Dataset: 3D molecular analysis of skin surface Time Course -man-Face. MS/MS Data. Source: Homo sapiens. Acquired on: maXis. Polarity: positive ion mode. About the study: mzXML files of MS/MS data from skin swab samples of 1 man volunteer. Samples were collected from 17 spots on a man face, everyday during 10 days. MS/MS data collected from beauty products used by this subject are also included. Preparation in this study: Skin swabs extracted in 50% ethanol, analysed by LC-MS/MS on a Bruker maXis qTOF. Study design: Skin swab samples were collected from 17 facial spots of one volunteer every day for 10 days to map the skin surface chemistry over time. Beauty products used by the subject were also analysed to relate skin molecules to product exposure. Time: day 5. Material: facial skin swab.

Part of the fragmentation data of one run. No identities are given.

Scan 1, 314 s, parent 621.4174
{175.102, 4}
{216.912, 4}
{218.919, 6}
{220.943, 5}
{300.999, 4}
{321.035, 4}
{332.940, 5}
{349.011, 4}
{371.239, 5}
{414.880, 6}
{420.664, 6}
{439.322, 6}
{444.946, 4}
{451.803, 5}
{452.988, 5}
{453.221, 6}
{465.262, 6}
{480.435, 4}
{492.710, 5}
{494.757, 4}
{506.097, 5}
{552.751, 4}
{555.172, 7}
{601.451, 5}
{605.627, 5}
{616.514, 7}
{618.260, 5}
{621.419, 100}

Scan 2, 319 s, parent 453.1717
{169.017, 43}
{233.218, 19}
{258.766, 26}
{355.184, 46}
{369.048, 30}
{388.170, 53}
{393.119, 46}
{401.206, 38}
{413.267, 52}
{418.259, 32}
{432.920, 38}
{451.126, 33}
{453.168, 100}

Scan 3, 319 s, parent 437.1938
{227.163, 16}
{250.077, 23}
{294.197, 8}
{299.195, 21}
{330.084, 14}
{351.144, 16}
{369.224, 27}
{376.040, 16}
{393.233, 22}
{404.313, 17}
{431.480, 6}
{432.477, 27}
{435.242, 14}
{437.189, 100}

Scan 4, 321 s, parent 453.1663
{129.991, 5}
{229.753, 4}
{229.925, 5}
{283.831, 5}
{298.910, 8}
{301.811, 3}
{309.284, 2}
{354.250, 6}
{360.277, 5}
{365.223, 5}
{366.716, 5}
{381.070, 5}
{387.241, 5}
{415.260, 7}
{431.117, 4}
{435.940, 2}
{442.016, 4}
{451.215, 9}
{453.165, 100}

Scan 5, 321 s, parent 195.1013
{93.030, 42}
{95.045, 41}
{120.082, 41}
{133.960, 28}
{135.054, 41}
{136.046, 34}
{149.057, 35}
{154.966, 35}
{167.071, 100}
{193.118, 33}
{195.104, 81}

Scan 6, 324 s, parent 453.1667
{101.954, 10}
{101.996, 3}
{168.056, 5}
{271.827, 1}
{367.242, 6}
{368.414, 4}
{373.055, 2}
{381.241, 3}
{388.276, 5}
{453.167, 100}

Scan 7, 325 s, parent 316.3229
{156.885, 14}
{186.877, 26}
{245.166, 23}
{275.976, 26}
{277.227, 21}
{303.733, 24}
{316.323, 100}

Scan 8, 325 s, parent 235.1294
{75.277, 100}
{86.087, 81}
{115.612, 73}

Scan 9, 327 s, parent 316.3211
{102.054, 3}
{149.060, 28}
{184.920, 30}
{248.882, 21}
{271.170, 34}
{277.114, 19}
{316.321, 100}

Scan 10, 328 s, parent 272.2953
{135.003, 21}
{135.052, 26}
{139.029, 36}
{142.037, 27}
{157.946, 21}
{186.915, 31}
{193.087, 33}
{227.944, 31}
{229.217, 33}
{230.215, 40}
{238.272, 47}
{243.232, 31}
{247.230, 24}
{252.108, 29}
{252.231, 25}
{254.236, 19}
{272.297, 100}

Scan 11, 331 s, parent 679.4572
{215.124, 10}
{230.919, 4}
{276.932, 6}
{327.043, 7}
{371.254, 4}
{398.023, 6}
{424.911, 5}
{437.171, 4}
{459.334, 7}
{476.954, 8}
{517.333, 2}
{542.976, 8}
{569.191, 3}
{619.724, 4}
{639.651, 4}
{639.999, 8}
{672.525, 3}
{677.743, 7}
{679.460, 100}

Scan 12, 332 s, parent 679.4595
{255.154, 10}
{260.844, 6}
{268.831, 3}
{296.990, 5}
{303.830, 2}
{337.049, 7}
{407.140, 5}
{487.307, 7}
{510.161, 7}
{519.164, 7}
{531.692, 5}
{537.162, 8}
{549.862, 8}
{564.358, 5}
{588.691, 2}
{603.380, 6}
{606.478, 3}
{622.110, 13}
{625.227, 6}
{627.029, 10}
{631.598, 8}
{632.138, 6}
{634.462, 4}
{635.119, 7}
{637.027, 6}
{637.132, 9}
{641.142, 3}
{679.460, 100}

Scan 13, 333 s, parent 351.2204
{112.987, 17}
{171.075, 24}
{217.085, 17}
{241.036, 17}
{249.143, 23}
{265.951, 22}
{274.094, 22}
{283.157, 23}
{296.003, 18}
{313.290, 18}
{315.195, 17}
{330.044, 21}
{349.198, 40}
{349.270, 22}
{351.223, 100}

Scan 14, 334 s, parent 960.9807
{135.094, 43}
{226.969, 86}
{325.210, 65}
{346.879, 84}
{372.728, 61}
{378.960, 55}
{385.168, 65}
{455.108, 76}
{549.302, 69}
{555.106, 41}
{558.756, 57}
{562.242, 63}
{627.134, 86}
{631.573, 59}
{703.360, 31}
{759.074, 76}
{794.299, 41}
{826.262, 27}
{855.953, 100}
{877.692, 80}
{890.486, 88}
{891.009, 59}
{893.577, 24}
{901.884, 92}
{910.782, 55}
{936.884, 82}
{943.952, 45}
{957.989, 65}

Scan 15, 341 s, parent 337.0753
{121.097, 5}
{135.047, 16}
{136.055, 12}
{190.101, 3}
{224.105, 9}
{235.173, 10}
{237.115, 14}
{239.127, 13}
{252.133, 14}
{268.887, 13}
{269.047, 12}
{273.110, 16}
{273.880, 12}
{277.221, 6}
{296.760, 4}
{309.173, 18}
{310.900, 17}
{312.024, 11}
{317.188, 13}
{321.188, 11}
{322.249, 11}
{335.144, 17}
{335.186, 15}
{335.232, 16}
{335.268, 9}
{337.073, 100}

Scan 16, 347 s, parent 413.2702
{206.093, 42}
{226.941, 26}
{246.914, 49}
{254.233, 5}
{276.876, 34}
{314.309, 40}
{389.277, 46}
{410.863, 13}
{411.408, 39}
{413.266, 100}

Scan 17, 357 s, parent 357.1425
{220.940, 28}
{287.203, 21}
{288.930, 100}
{289.153, 64}
{290.145, 54}
{314.274, 29}
{324.184, 27}
{331.307, 33}
{349.311, 24}
{355.262, 30}
{357.140, 25}

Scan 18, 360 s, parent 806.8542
{135.003, 100}
{267.131, 48}
{269.272, 51}
{369.179, 27}
{383.062, 33}
{395.688, 16}
{402.866, 43}
{407.301, 30}
{446.921, 29}
{482.832, 23}
{549.153, 23}
{556.749, 28}
{588.841, 34}
{605.107, 33}
{621.406, 36}
{641.087, 25}
{712.659, 25}
{725.420, 48}
{727.410, 47}
{728.124, 33}
{729.301, 43}
{738.840, 19}
{741.027, 25}
{754.639, 26}
{763.077, 15}
{763.116, 12}

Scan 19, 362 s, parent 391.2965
{121.046, 18}
{149.023, 100}
{153.052, 65}
{213.138, 44}
{328.214, 14}
{329.239, 67}
{349.178, 56}
{351.196, 53}
{366.880, 55}
{389.253, 52}

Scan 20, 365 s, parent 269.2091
{98.981, 17}
{116.067, 12}
{127.150, 16}
{133.973, 15}
{136.951, 17}
{153.129, 20}
{155.053, 16}
{157.050, 17}
{158.976, 11}
{165.166, 18}
{169.126, 14}
{203.144, 14}
{204.138, 23}
{216.189, 14}
{229.217, 12}
{230.224, 12}
{233.233, 11}
{251.180, 10}
{255.186, 19}
{267.150, 19}
{269.209, 100}

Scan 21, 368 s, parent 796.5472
{86.008, 86}
{153.087, 71}
{207.094, 52}
{330.877, 45}
{371.872, 68}
{375.134, 51}
{381.082, 65}
{391.968, 38}
{407.176, 40}
{416.844, 42}
{434.936, 34}
{467.165, 31}
{512.150, 49}
{560.837, 42}
{591.302, 29}
{614.879, 34}
{692.822, 42}
{693.834, 52}
{726.433, 65}
{734.292, 32}
{743.798, 35}
{749.803, 55}
{750.773, 48}
{768.458, 40}
{792.875, 69}
{793.481, 31}
{794.030, 14}
{796.549, 100}

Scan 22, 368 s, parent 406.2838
{226.957, 36}
{249.165, 33}
{250.168, 36}
{260.006, 58}
{272.926, 44}
{304.195, 100}
{321.224, 55}
{339.109, 58}
{341.948, 45}
{360.874, 40}
{382.198, 29}
{404.254, 39}
{406.279, 33}

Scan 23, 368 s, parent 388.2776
{149.021, 48}
{155.989, 81}
{318.242, 26}
{324.324, 69}
{362.968, 20}
{363.199, 100}
{385.001, 43}

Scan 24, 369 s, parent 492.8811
{132.983, 79}
{235.137, 83}
{271.127, 70}
{279.908, 51}
{288.920, 74}
{288.950, 68}
{350.373, 21}
{365.132, 55}
{393.154, 9}
{406.169, 81}
{424.901, 91}
{455.151, 100}
{490.313, 60}

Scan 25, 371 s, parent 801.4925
{150.056, 32}
{226.951, 31}
{299.206, 20}
{301.217, 18}
{310.907, 31}
{364.847, 28}
{376.079, 16}
{396.928, 25}
{424.174, 23}
{439.271, 6}
{446.803, 21}
{466.984, 15}
{491.151, 24}
{515.904, 20}
{534.854, 13}
{566.877, 4}
{594.860, 17}
{617.077, 18}
{627.523, 22}
{633.110, 13}
{666.845, 20}
{670.004, 9}
{704.976, 16}
{758.334, 29}
{784.714, 21}
{789.606, 24}
{797.528, 26}
{801.498, 100}

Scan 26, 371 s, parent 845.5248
{162.943, 36}
{181.955, 22}
{226.948, 31}
{371.162, 32}
{406.963, 19}
{472.943, 29}
{479.192, 26}
{499.167, 43}
{504.933, 28}
{573.149, 18}
{638.143, 29}
{649.120, 27}
{655.967, 22}
{675.989, 22}
{677.272, 52}
{686.138, 41}
{693.990, 30}
{707.817, 19}
{726.439, 34}
{740.751, 32}
{746.857, 28}
{766.010, 33}
{770.479, 40}
{779.815, 18}
{786.030, 24}
{807.994, 37}
{843.988, 29}
{845.525, 100}

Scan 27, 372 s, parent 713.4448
{117.094, 7}
{128.949, 8}
{158.966, 9}
{199.087, 9}
{215.746, 7}
{226.951, 17}
{244.917, 7}
{263.907, 7}
{310.110, 9}
{347.162, 11}
{356.963, 7}
{372.928, 7}
{391.185, 8}
{402.862, 10}
{435.732, 7}
{447.889, 8}
{463.228, 10}
{467.195, 7}
{498.877, 8}
{522.825, 8}
{598.992, 7}
{621.882, 7}
{633.430, 11}
{638.152, 8}
{698.527, 8}
{711.188, 8}
{711.408, 8}
{713.443, 100}

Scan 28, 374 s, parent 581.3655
{111.044, 7}
{135.001, 8}
{142.066, 7}
{153.054, 6}
{157.122, 9}
{189.062, 6}
{200.100, 7}
{201.078, 6}
{226.959, 5}
{237.965, 7}
{261.098, 6}
{264.926, 7}
{274.131, 7}
{298.848, 5}
{299.178, 7}
{311.008, 8}
{331.172, 8}
{349.181, 6}
{376.951, 6}
{400.907, 7}
{493.239, 6}
{509.280, 7}
{522.757, 5}
{565.465, 8}
{566.848, 7}
{579.269, 5}
{579.334, 6}
{581.368, 100}

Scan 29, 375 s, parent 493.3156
{116.032, 20}
{219.971, 10}
{220.934, 9}
{227.947, 19}
{237.115, 17}
{241.021, 12}
{259.118, 20}
{269.978, 26}
{288.925, 38}
{292.010, 17}
{327.673, 12}
{331.091, 24}
{337.100, 14}
{350.287, 16}
{366.899, 19}
{406.984, 13}
{407.140, 10}
{407.771, 16}
{422.200, 10}
{424.912, 15}
{427.110, 14}
{429.181, 10}
{430.910, 20}
{435.920, 19}
{451.139, 21}
{468.948, 11}
{491.244, 17}
{493.311, 100}

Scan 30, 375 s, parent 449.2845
{208.141, 19}
{226.951, 19}
{244.911, 23}
{251.252, 34}
{301.023, 22}
{301.179, 18}
{337.127, 10}
{340.118, 19}
{365.148, 24}
{447.363, 20}
{449.283, 100}

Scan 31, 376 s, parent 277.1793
{148.936, 97}
{192.999, 89}
{218.939, 100}

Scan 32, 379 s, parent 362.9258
{226.953, 100}
{236.019, 11}
{251.195, 84}
{265.964, 11}
{280.974, 93}
{305.150, 66}
{326.165, 73}
{341.327, 80}
{344.097, 11}
{350.693, 80}
{361.195, 57}
{361.227, 95}

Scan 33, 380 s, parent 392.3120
{122.031, 16}
{135.049, 23}
{135.181, 18}
{143.161, 4}
{149.025, 34}
{154.979, 19}
{251.186, 16}
{253.079, 10}
{253.101, 39}
{253.836, 24}
{257.873, 22}
{285.183, 26}
{327.215, 24}
{389.292, 15}
{390.251, 18}
{390.723, 10}
{392.310, 100}

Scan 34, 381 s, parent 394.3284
{123.032, 9}
{146.876, 12}
{180.070, 14}
{227.289, 15}
{236.157, 10}
{239.075, 13}
{250.184, 9}
{254.214, 12}
{265.877, 10}
{286.904, 14}
{304.698, 10}
{309.179, 7}
{311.173, 14}
{318.711, 12}
{329.170, 11}
{330.182, 7}
{335.158, 12}
{351.215, 8}
{353.168, 10}
{353.284, 10}
{357.122, 10}
{372.793, 11}
{377.288, 11}
{389.681, 6}
{391.270, 10}
{392.212, 11}
{392.312, 44}
{394.330, 100}

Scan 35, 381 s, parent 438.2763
{204.960, 90}
{226.951, 78}
{301.141, 63}
{301.901, 82}
{323.225, 100}

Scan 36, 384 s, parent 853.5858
{226.955, 36}
{270.983, 35}
{336.954, 35}
{350.879, 24}
{364.927, 25}
{383.183, 29}
{396.377, 19}
{413.255, 30}
{452.946, 37}
{465.227, 25}
{472.839, 19}
{545.149, 29}
{656.820, 33}
{669.448, 21}
{720.043, 20}
{721.074, 27}
{721.811, 25}
{728.264, 30}
{729.984, 31}
{786.968, 34}
{789.130, 26}
{803.672, 20}
{808.017, 21}
{826.050, 45}
{849.937, 25}
{850.018, 34}
{851.075, 31}
{853.579, 100}

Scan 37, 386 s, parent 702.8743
{135.054, 26}
{226.954, 34}
{250.175, 37}
{252.918, 25}
{294.942, 37}
{362.922, 42}
{373.066, 14}
{420.884, 14}
{421.178, 23}
{430.919, 100}
{431.059, 27}
{458.818, 11}
{498.896, 33}
{559.344, 24}
{565.101, 41}
{566.882, 20}
{567.915, 29}
{605.347, 5}
{610.962, 20}
{631.353, 33}
{634.864, 14}

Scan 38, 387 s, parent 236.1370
{174.132, 16}
{195.100, 100}
{217.190, 77}

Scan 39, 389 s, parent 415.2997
{209.101, 44}
{271.222, 6}
{284.123, 31}
{301.142, 100}
{302.140, 28}
{331.699, 15}
{331.859, 23}
{332.737, 9}
{350.887, 24}
{359.197, 28}
{378.344, 33}
{385.270, 21}
{399.200, 5}
{413.106, 27}
{413.274, 25}
{415.300, 69}

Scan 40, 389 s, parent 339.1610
{210.947, 9}
{246.130, 24}
{270.868, 8}
{298.879, 18}
{301.127, 41}
{301.149, 32}
{321.317, 23}
{330.189, 8}
{337.101, 100}
{337.173, 22}

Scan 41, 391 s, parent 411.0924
{181.084, 14}
{182.105, 8}
{222.945, 4}
{234.920, 20}
{246.121, 30}
{254.173, 23}
{271.970, 19}
{273.215, 14}
{278.345, 19}
{282.873, 10}
{293.887, 15}
{299.192, 15}
{301.144, 17}
{301.210, 17}
{302.074, 16}
{302.212, 22}
{312.168, 7}
{341.238, 16}
{348.159, 25}
{358.262, 17}
{358.794, 12}
{364.790, 15}
{371.166, 14}
{384.212, 23}
{408.157, 17}
{409.175, 13}
{409.302, 33}
{411.095, 100}

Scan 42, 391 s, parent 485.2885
{129.943, 5}
{172.877, 4}
{210.141, 30}
{226.954, 18}
{260.915, 33}
{288.922, 48}
{373.932, 26}
{399.928, 35}
{405.988, 21}
{446.803, 28}
{485.291, 100}

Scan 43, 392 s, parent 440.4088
{128.103, 7}
{209.150, 7}
{222.199, 7}
{294.211, 7}
{295.191, 6}
{298.298, 8}
{306.887, 9}
{308.724, 8}
{314.757, 10}
{326.672, 7}
{340.128, 8}
{340.322, 10}
{356.020, 8}
{356.719, 6}
{371.166, 8}
{379.948, 7}
{382.921, 7}
{393.181, 8}
{396.805, 9}
{401.270, 7}
{402.758, 7}
{421.231, 9}
{423.288, 8}
{437.287, 7}
{437.849, 7}
{438.207, 7}
{438.293, 8}
{440.411, 100}

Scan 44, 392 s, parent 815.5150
{98.065, 13}
{102.054, 15}
{199.087, 10}
{226.945, 11}
{285.187, 14}
{289.342, 13}
{304.847, 16}
{347.172, 10}
{406.947, 12}
{419.168, 16}
{420.161, 11}
{422.195, 13}
{429.139, 9}
{463.863, 10}
{491.839, 9}
{551.113, 8}
{613.093, 8}
{700.812, 9}
{705.932, 14}
{719.331, 11}
{726.754, 11}
{729.404, 16}
{730.404, 18}
{752.857, 11}
{771.975, 11}
{772.733, 13}
{812.502, 16}
{815.507, 100}

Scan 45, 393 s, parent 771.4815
{93.097, 26}
{155.075, 16}
{243.123, 23}
{249.963, 21}
{331.891, 28}
{332.185, 16}
{333.168, 24}
{362.914, 23}
{380.355, 22}
{444.257, 22}
{499.910, 21}
{507.283, 18}
{513.876, 25}
{551.318, 16}
{565.820, 18}
{566.887, 19}
{586.115, 18}
{634.888, 17}
{641.127, 22}
{657.814, 20}
{685.339, 22}
{685.383, 38}
{686.367, 28}
{687.373, 18}
{715.770, 20}
{768.137, 19}
{768.473, 20}
{771.482, 100}

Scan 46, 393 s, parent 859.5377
{158.969, 26}
{226.941, 17}
{288.903, 14}
{301.220, 16}
{341.918, 17}
{374.844, 12}
{404.365, 9}
{406.060, 28}
{415.138, 17}
{435.147, 22}
{563.677, 14}
{569.144, 17}
{674.781, 10}
{741.801, 15}
{761.653, 3}
{769.500, 7}
{774.410, 14}
{783.749, 14}
{805.037, 9}
{809.946, 8}
{813.274, 12}
{855.602, 12}
{856.627, 18}
{859.539, 100}

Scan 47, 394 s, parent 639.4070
{109.020, 9}
{126.059, 9}
{142.063, 10}
{184.112, 9}
{185.083, 9}
{218.077, 7}
{247.112, 9}
{267.844, 7}
{272.160, 7}
{275.824, 12}
{287.136, 9}
{301.148, 8}
{304.330, 7}
{347.169, 11}
{375.175, 12}
{375.185, 9}
{391.877, 10}
{392.180, 8}
{418.951, 7}
{454.909, 8}
{501.843, 7}
{553.281, 7}
{554.286, 8}
{561.412, 7}
{628.890, 7}
{636.349, 8}
{636.444, 9}
{639.409, 100}

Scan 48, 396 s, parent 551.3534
{171.063, 12}
{190.914, 11}
{196.769, 2}
{216.095, 10}
{218.771, 9}
{227.122, 9}
{228.952, 6}
{276.118, 10}
{287.143, 11}
{303.152, 13}
{328.993, 10}
{370.982, 1}
{403.682, 2}
{413.668, 9}
{465.234, 8}
{466.073, 12}
{467.255, 8}
{489.992, 9}
{506.818, 7}
{507.279, 7}
{509.128, 11}
{512.249, 6}
{516.289, 13}
{548.370, 3}
{549.022, 7}
{551.355, 100}

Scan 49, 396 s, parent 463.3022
{111.045, 93}
{145.035, 13}
{235.134, 98}
{260.960, 69}
{261.111, 89}
{289.137, 93}
{318.970, 73}
{327.047, 78}
{335.290, 100}
{442.355, 49}
{446.122, 11}

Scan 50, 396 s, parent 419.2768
{226.956, 11}
{236.123, 6}
{238.011, 11}
{320.141, 8}
{379.122, 5}
{380.853, 8}
{391.078, 8}
{417.258, 8}
{419.276, 100}

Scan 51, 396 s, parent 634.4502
{135.001, 49}
{141.840, 44}
{151.152, 73}
{226.951, 44}
{228.946, 43}
{246.115, 57}
{297.230, 29}
{321.192, 36}
{362.907, 16}
{364.938, 35}
{371.231, 49}
{391.180, 52}
{391.928, 44}
{393.857, 32}
{430.915, 88}
{468.327, 38}
{491.284, 38}
{494.921, 61}
{499.167, 56}
{517.936, 39}
{530.380, 10}
{553.307, 39}
{617.394, 30}
{617.433, 19}
{634.459, 100}
